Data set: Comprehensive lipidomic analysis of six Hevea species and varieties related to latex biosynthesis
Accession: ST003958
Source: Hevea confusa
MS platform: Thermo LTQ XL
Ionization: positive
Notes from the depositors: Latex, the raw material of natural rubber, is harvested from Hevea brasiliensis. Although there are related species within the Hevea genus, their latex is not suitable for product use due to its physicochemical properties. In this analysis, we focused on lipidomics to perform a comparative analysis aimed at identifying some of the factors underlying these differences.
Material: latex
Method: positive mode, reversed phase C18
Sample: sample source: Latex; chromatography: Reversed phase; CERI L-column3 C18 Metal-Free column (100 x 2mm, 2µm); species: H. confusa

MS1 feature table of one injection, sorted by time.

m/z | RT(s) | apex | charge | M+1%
401.1 | 494 | 2.0e3 | - | -
503.1 | 494 | 7.6e3 | 1 | 34
596.2 | 495 | 3.0e3 | - | -
299.1 | 496 | 6.3e3 | - | -
357.1 | 496 | 1.8e3 | - | -
583.2 | 498 | 2.8e3 | - | -
791.4 | 498 | 2.2e3 | - | -
519.2 | 499 | 2.6e3 | - | -
762.3 | 500 | 3.0e3 | - | -
415.1 | 502 | 2.6e3 | - | -
1163.7 | 504 | 2.0e3 | - | -
341.1 | 505 | 4.3e3 | - | -
429.1 | 506 | 4.7e3 | - | -
299.1 | 507 | 5.3e3 | - | -
281.1 | 508 | 2.9e3 | - | -
503.1 | 510 | 6.7e3 | - | -
349.2 | 511 | 2.0e3 | - | -
583.2 | 512 | 2.9e3 | - | -
519.1 | 512 | 3.5e3 | - | -
341.1 | 513 | 3.5e3 | - | -
331.2 | 515 | 2.5e3 | - | -
415.1 | 515 | 4.2e3 | - | -
249.1 | 515 | 1.6e3 | - | -
596.2 | 517 | 3.8e3 | - | -
551.4 | 522 | 7.7e3 | - | -
209.0 | 522 | 2.0e3 | - | -
341.1 | 523 | 4.8e3 | - | -
225.0 | 523 | 2.7e3 | - | -
528.4 | 524 | 3.5e3 | - | -
299.0 | 525 | 4.0e3 | - | -
519.2 | 528 | 2.1e3 | - | -
331.2 | 528 | 1.9e3 | - | -
281.1 | 529 | 4.8e3 | - | -
341.1 | 532 | 3.5e3 | - | -
431.2 | 532 | 2.3e3 | - | -
223.1 | 532 | 5.6e3 | - | -
595.2 | 533 | 7.1e3 | - | -
503.1 | 533 | 6.2e3 | - | -
745.3 | 533 | 3.5e3 | - | -
767.3 | 534 | 3.7e3 | - | -
791.4 | 535 | 5.1e3 | - | -
225.0 | 537 | 2.0e3 | - | -
504.1 | 537 | 1.8e3 | - | -
299.1 | 538 | 5.0e3 | - | -
1146.6 | 538 | 2.9e3 | - | -
341.1 | 539 | 4.1e3 | - | -
583.2 | 539 | 3.4e3 | - | -
762.3 | 541 | 5.1e3 | - | -
790.4 | 543 | 7.8e3 | - | -
431.2 | 543 | 3.3e3 | - | -
519.1 | 543 | 2.8e3 | - | -
557.3 | 546 | 5.2e3 | - | -
571.4 | 549 | 6.7e3 | - | -
492.3 | 549 | 6.5e3 | - | -
649.3 | 549 | 5.7e3 | - | -
258.1 | 549 | 5.3e3 | - | -
717.3 | 549 | 5.2e3 | - | -
359.0 | 549 | 4.6e3 | - | -
346.3 | 549 | 4.6e3 | - | -
671.3 | 549 | 3.8e3 | - | -
767.3 | 552 | 2.4e3 | - | -
791.4 | 553 | 3.7e3 | - | -
429.1 | 557 | 4.8e3 | - | -
1031.5 | 561 | 3.6e3 | - | -
519.2 | 561 | 3.0e3 | - | -
621.2 | 563 | 3.5e3 | - | -
331.2 | 564 | 3.0e3 | - | -
349.2 | 564 | 2.9e3 | - | -
504.1 | 565 | 2.5e3 | - | -
341.1 | 566 | 5.0e3 | - | -
281.1 | 566 | 4.5e3 | - | -
745.3 | 566 | 4.0e3 | - | -
225.0 | 567 | 2.8e3 | - | -
595.2 | 568 | 6.7e3 | - | -
533.4 | 568 | 3.5e3 | - | -
203.2 | 569 | 2.2e3 | - | -
762.3 | 571 | 4.6e3 | - | -
213.6 | 571 | 1.3e3 | - | -
1146.6 | 575 | 2.6e3 | - | -
209.1 | 575 | 2.0e3 | - | -
415.2 | 577 | 2.6e3 | - | -
595.2 | 579 | 7.7e3 | - | -
487.3 | 581 | 7.6e3 | - | -
767.3 | 583 | 3.4e3 | - | -
533.4 | 583 | 3.4e3 | - | -
219.2 | 583 | 2.5e3 | - | -
265.3 | 583 | 6.7e3 | - | -
639.2 | 583 | 4.9e3 | - | -
339.3 | 583 | 3.0e3 | - | -
299.1 | 584 | 6.6e3 | - | -
488.3 | 584 | 3.5e3 | - | -
371.1 | 584 | 3.1e3 | - | -
225.0 | 584 | 3.0e3 | - | -
209.1 | 584 | 2.0e3 | - | -
311.3 | 586 | 1.9e3 | - | -
300.3 | 588 | 3.6e3 | - | -
401.1 | 590 | 3.3e3 | - | -
331.2 | 590 | 2.9e3 | - | -
341.1 | 591 | 4.8e3 | - | -
283.3 | 591 | 4.2e3 | - | -
